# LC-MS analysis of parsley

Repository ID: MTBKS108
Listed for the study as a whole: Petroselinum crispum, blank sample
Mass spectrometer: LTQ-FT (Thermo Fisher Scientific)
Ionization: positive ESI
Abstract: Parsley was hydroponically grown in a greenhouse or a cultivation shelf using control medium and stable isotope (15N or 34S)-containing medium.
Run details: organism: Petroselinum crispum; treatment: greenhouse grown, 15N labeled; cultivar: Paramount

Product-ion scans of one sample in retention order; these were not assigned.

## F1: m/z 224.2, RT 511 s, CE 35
- 182.8 | 100
- 207.1 | 53
- 208.0 | 21
- 206.5 | 18
- 178.0 | 8
- 200.8 | 6
- 165.0 | 4

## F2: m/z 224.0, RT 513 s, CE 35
- 182.9 | 100
- 207.1 | 31
- 208.2 | 18
- 206.5 | 11
- 200.8 | 8
- 165.0 | 5
- 153.0 | 5
- 180.0 | 4
- 178.0 | 4

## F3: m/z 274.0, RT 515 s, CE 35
- 256.1 | 100
- 232.9 | 69
- 163.2 | 52
- 255.1 | 47
- 215.0 | 32
- 228.4 | 29
- 231.2 | 27
- 217.3 | 27
- 237.3 | 25
- 149.1 | 23
- 178.4 | 21
- 175.4 | 21
- 191.3 | 18
- 241.9 | 17
- 95.0 | 16
- 244.3 | 16
- 189.3 | 16
- 211.3 | 15
- 171.2 | 14
- 161.0 | 13
- 204.1 | 12
- 124.3 | 12
- 122.9 | 11
- 205.0 | 10
- 173.9 | 10
- 179.2 | 9
- 177.3 | 9
- 214.1 | 9
- 198.0 | 8
- 147.0 | 8
- 230.2 | 7
- 148.0 | 7
- 240.0 | 7
- 227.0 | 6
- 216.2 | 6
- 246.0 | 6

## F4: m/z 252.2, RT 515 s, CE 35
- 207.1 | 100
- 234.2 | 18
- 210.9 | 13
- 233.6 | 8
- 151.0 | 5

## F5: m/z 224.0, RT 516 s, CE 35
- 182.8 | 100
- 207.0 | 30
- 208.0 | 21
- 153.1 | 10
- 177.9 | 9
- 200.8 | 6
- 206.0 | 5

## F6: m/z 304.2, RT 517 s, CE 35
- 286.4 | 100
- 262.9 | 77
- 287.1 | 72
- 263.9 | 24
- 258.9 | 19
- 283.4 | 14
- 257.9 | 12
- 285.6 | 11
- 280.6 | 8
- 198.8 | 7
- 245.2 | 6
- 246.2 | 5
- 281.3 | 5
- 179.2 | 4
- 294.7 | 4

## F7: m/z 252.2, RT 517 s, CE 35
- 207.1 | 100
- 234.0 | 21
- 211.0 | 19
- 151.0 | 8
- 235.0 | 5
- 224.0 | 4

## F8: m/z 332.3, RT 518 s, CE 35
- 313.7 | 100
- 290.7 | 22
- 256.1 | 21
- 287.0 | 20
- 285.8 | 14
- 273.2 | 11
- 106.2 | 8
- 251.0 | 8
- 140.8 | 8
- 289.2 | 7
- 260.2 | 7
- 254.2 | 7
- 309.7 | 6
- 303.6 | 6
- 308.9 | 6
- 283.6 | 6
- 294.0 | 5
- 197.1 | 5
- 267.4 | 5

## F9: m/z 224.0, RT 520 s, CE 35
- 182.9 | 100
- 207.1 | 36
- 208.0 | 19
- 200.9 | 9
- 178.1 | 6
- 206.3 | 4
- 153.1 | 4

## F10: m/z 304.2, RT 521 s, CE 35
- 286.9 | 100
- 286.1 | 75
- 262.8 | 61
- 263.7 | 23
- 262.1 | 14
- 280.7 | 12
- 257.7 | 11
- 199.1 | 10
- 259.0 | 7
- 281.9 | 7
- 240.6 | 7
- 291.7 | 6
- 245.2 | 5
- 275.2 | 4
- 159.9 | 4

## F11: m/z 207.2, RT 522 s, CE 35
- 150.9 | 100
- 133.0 | 46
- 189.1 | 38
- 145.0 | 33
- 89.0 | 22
- 179.1 | 7
- 147.1 | 6
- 161.0 | 6
- 129.1 | 4
- 176.0 | 4

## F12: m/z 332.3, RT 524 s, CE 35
- 313.5 | 100
- 286.1 | 54
- 291.0 | 44
- 314.3 | 38
- 225.6 | 24
- 107.0 | 22
- 241.2 | 21
- 291.9 | 18
- 251.3 | 16
- 286.9 | 15
- 289.8 | 14
- 185.1 | 14
- 315.2 | 14
- 249.4 | 13
- 106.0 | 13
- 117.0 | 13
- 254.2 | 13
- 276.1 | 11
- 302.1 | 11
- 256.1 | 10
- 303.5 | 10
- 191.9 | 10
- 170.1 | 9
- 224.1 | 8
- 240.1 | 8
- 287.6 | 7
- 260.1 | 7
- 171.3 | 7
- 154.4 | 7
- 147.3 | 7
- 109.2 | 6
- 112.2 | 6
- 258.5 | 6
- 141.1 | 6
- 307.4 | 5
- 268.2 | 5

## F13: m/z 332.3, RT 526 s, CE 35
- 314.2 | 100
- 313.3 | 39
- 290.7 | 37
- 141.1 | 33
- 269.3 | 30
- 287.2 | 19
- 285.8 | 18
- 305.0 | 15
- 228.0 | 13
- 210.5 | 11
- 255.8 | 11
- 251.0 | 11
- 283.1 | 10
- 196.3 | 9
- 253.9 | 8
- 255.0 | 8
- 291.8 | 7
- 311.8 | 7
- 230.3 | 7
- 248.9 | 6
- 294.0 | 6
- 253.0 | 6
- 198.1 | 6
- 181.2 | 5
- 216.2 | 5
- 270.6 | 5
- 323.1 | 5
- 135.0 | 4
- 309.1 | 4
- 214.1 | 4

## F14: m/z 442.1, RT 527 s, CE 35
- 423.4 | 100
- 400.6 | 75
- 424.6 | 65
- 339.0 | 60
- 382.9 | 55
- 395.0 | 50
- 370.9 | 44
- 426.4 | 34
- 413.6 | 31
- 271.4 | 31
- 324.5 | 30
- 210.4 | 29
- 340.4 | 25
- 244.1 | 21
- 381.4 | 21
- 409.9 | 20
- 395.9 | 19
- 129.0 | 16
- 278.9 | 15
- 282.1 | 12

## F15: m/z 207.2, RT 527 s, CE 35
- 151.0 | 100
- 133.0 | 40
- 189.0 | 35
- 145.1 | 27
- 89.0 | 21
- 179.1 | 8
- 147.1 | 7
- 161.0 | 5
- 129.0 | 4

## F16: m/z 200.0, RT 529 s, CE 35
- 159.0 | 100
- 182.0 | 4

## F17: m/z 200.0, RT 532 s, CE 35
- 158.9 | 100

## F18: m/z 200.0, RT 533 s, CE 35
- 158.9 | 100

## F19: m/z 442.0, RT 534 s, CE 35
- 251.6 | 100
- 363.0 | 87
- 301.0 | 74
- 423.5 | 69
- 409.7 | 56
- 397.2 | 48
- 225.4 | 41
- 400.7 | 39
- 312.3 | 30
- 328.9 | 28
- 425.3 | 28
- 285.2 | 28
- 243.0 | 23
- 313.1 | 23
- 314.7 | 23
- 315.4 | 23
- 303.5 | 21

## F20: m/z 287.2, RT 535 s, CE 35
- 203.0 | 100
- 269.1 | 52
- 268.4 | 38
- 245.9 | 38
- 175.0 | 36
- 225.0 | 36
- 199.1 | 18
- 241.1 | 16
- 201.1 | 15
- 227.1 | 10
- 223.1 | 9
- 185.2 | 7
- 186.8 | 7
- 145.2 | 6
- 160.9 | 6
- 173.0 | 6
- 228.0 | 5
- 272.1 | 5
- 243.1 | 5
- 217.3 | 5
- 151.0 | 5
- 149.2 | 5
- 270.3 | 5
- 213.0 | 5

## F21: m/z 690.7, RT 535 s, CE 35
- 647.2 | 100
- 557.1 | 70
- 672.4 | 51

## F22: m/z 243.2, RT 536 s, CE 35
- 198.2 | 100
- 225.1 | 85
- 202.0 | 34
- 215.2 | 29
- 201.0 | 19
- 207.1 | 14
- 197.6 | 11
- 196.8 | 10
- 147.3 | 9
- 173.1 | 9
- 149.1 | 8
- 228.2 | 8
- 183.1 | 8
- 152.9 | 7
- 137.1 | 7
- 199.2 | 6
- 185.0 | 6
- 219.9 | 5
- 131.2 | 5
- 157.2 | 5
- 142.0 | 5
- 213.3 | 5
- 229.4 | 5
- 165.0 | 4

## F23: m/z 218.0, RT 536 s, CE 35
- 176.9 | 100
- 200.0 | 93
- 202.0 | 61
- 172.0 | 42
- 199.3 | 41
- 203.2 | 22
- 171.0 | 18
- 189.4 | 16
- 173.0 | 15
- 201.2 | 14
- 194.7 | 14
- 175.0 | 8
- 173.8 | 7
- 217.8 | 7
- 158.0 | 6
- 111.0 | 6
- 185.6 | 6
- 216.1 | 6
- 119.1 | 5
- 161.5 | 5
- 146.8 | 4
- 117.0 | 4

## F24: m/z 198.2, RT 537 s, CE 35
- 82.8 | 100
- 96.9 | 90
- 107.0 | 61
- 120.9 | 49
- 81.0 | 44
- 69.0 | 43
- 95.0 | 40
- 111.1 | 36
- 93.0 | 36
- 114.0 | 35
- 100.0 | 29
- 128.1 | 27
- 72.0 | 23
- 85.9 | 22
- 125.0 | 20
- 180.0 | 18
- 67.0 | 17
- 78.9 | 16
- 156.3 | 15
- 109.1 | 14
- 135.1 | 12
- 71.0 | 12
- 163.2 | 11
- 139.0 | 11
- 157.0 | 10
- 142.2 | 9
- 181.1 | 9
- 85.0 | 7
- 123.0 | 7
- 138.1 | 6
- 124.0 | 5
- 152.0 | 5
- 110.1 | 5
- 58.1 | 4

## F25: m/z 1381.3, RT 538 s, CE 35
- 1363.2 | 100

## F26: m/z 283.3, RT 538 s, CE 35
- 265.2 | 100
- 247.3 | 46
- 242.0 | 31
- 177.0 | 23
- 237.1 | 20
- 95.0 | 17
- 132.9 | 14
- 135.1 | 13
- 213.3 | 11
- 149.1 | 11
- 241.1 | 10
- 121.1 | 8
- 195.3 | 8
- 165.0 | 7
- 137.1 | 7
- 109.0 | 7
- 199.1 | 6
- 123.1 | 5
- 267.2 | 5
- 266.2 | 5
- 163.1 | 5
- 151.0 | 4
- 89.0 | 4

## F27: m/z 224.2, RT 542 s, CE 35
- 182.9 | 100
- 207.0 | 85
- 208.0 | 13
- 200.8 | 11
- 177.9 | 7

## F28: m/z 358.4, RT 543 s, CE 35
- 340.4 | 100
- 314.5 | 9
- 105.9 | 6
- 312.3 | 5

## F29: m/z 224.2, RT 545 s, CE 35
- 182.8 | 100
- 207.0 | 77
- 208.1 | 23
- 206.0 | 12
- 178.1 | 8
- 200.7 | 7
- 210.0 | 6
- 196.0 | 4
- 165.1 | 4

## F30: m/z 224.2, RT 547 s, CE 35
- 182.9 | 100
- 207.1 | 76
- 208.0 | 19
- 206.2 | 9
- 178.0 | 9
- 200.9 | 6
- 196.1 | 4

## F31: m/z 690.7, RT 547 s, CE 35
- 353.5 | 100
- 649.0 | 73
- 535.1 | 55
- 649.9 | 48
- 232.9 | 34

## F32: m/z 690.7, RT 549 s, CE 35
- 681.0 | 100
- 662.2 | 50
- 585.6 | 48
- 664.6 | 25

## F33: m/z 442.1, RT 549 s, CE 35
- 425.5 | 100
- 396.1 | 94
- 382.9 | 79
- 194.1 | 68
- 401.2 | 63
- 263.2 | 62
- 423.3 | 57
- 315.5 | 52
- 366.5 | 50
- 424.1 | 44
- 226.1 | 41
- 217.5 | 38
- 335.1 | 34
- 395.0 | 30
- 368.1 | 28
- 221.3 | 28
- 269.4 | 28
- 344.1 | 22
- 255.2 | 19
- 295.0 | 19
- 310.9 | 17
- 411.4 | 15

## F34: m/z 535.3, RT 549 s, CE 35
- 519.3 | 100
- 281.1 | 44
- 267.0 | 15
- 476.0 | 7
- 535.0 | 6
- 460.7 | 6
- 490.9 | 6
- 516.8 | 4

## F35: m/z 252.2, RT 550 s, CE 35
- 207.1 | 100
- 234.0 | 27
- 211.1 | 14
- 224.2 | 12
- 206.0 | 7
- 150.9 | 6

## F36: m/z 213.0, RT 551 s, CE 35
- 195.0 | 100
- 166.8 | 54
- 177.2 | 26
- 171.6 | 23
- 88.0 | 20
- 153.0 | 16
- 169.0 | 12
- 204.3 | 11
- 181.1 | 11
- 200.8 | 10
- 192.6 | 8
- 157.1 | 8
- 154.6 | 8
- 135.1 | 8
- 112.9 | 6
- 149.0 | 6
- 94.9 | 6
- 111.1 | 5
- 131.1 | 5
- 97.0 | 5
- 125.0 | 4
- 143.1 | 4
- 183.0 | 4
- 185.1 | 4

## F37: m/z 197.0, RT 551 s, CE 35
- 179.1 | 100
- 105.0 | 45
- 176.2 | 34
- 155.0 | 30
- 135.0 | 28
- 151.0 | 26
- 156.0 | 24
- 169.1 | 17
- 119.1 | 17
- 137.0 | 15
- 160.9 | 13
- 139.1 | 10
- 185.0 | 9
- 153.1 | 9
- 185.6 | 9
- 133.1 | 7
- 111.1 | 7
- 153.9 | 7
- 123.0 | 7
- 141.2 | 7
- 127.1 | 5
- 138.2 | 4
- 125.0 | 4
- 168.0 | 4

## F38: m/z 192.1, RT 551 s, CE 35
- 174.0 | 100
- 171.1 | 76
- 164.1 | 63
- 151.0 | 52
- 118.9 | 50
- 150.0 | 26
- 156.0 | 26
- 145.9 | 21
- 136.1 | 20
- 177.0 | 19
- 182.9 | 19
- 168.4 | 17
- 175.1 | 15
- 180.4 | 15
- 173.2 | 14
- 147.0 | 12
- 157.2 | 9
- 166.0 | 7
- 131.9 | 6
- 133.2 | 5
- 172.2 | 5
- 107.1 | 5
- 126.8 | 5
- 179.5 | 4
- 183.9 | 4
- 186.9 | 4

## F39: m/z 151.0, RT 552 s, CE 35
- 109.9 | 100
- 127.9 | 4

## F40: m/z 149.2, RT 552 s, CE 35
- 131.1 | 100
- 72.9 | 52
- 77.0 | 29
- 113.0 | 15
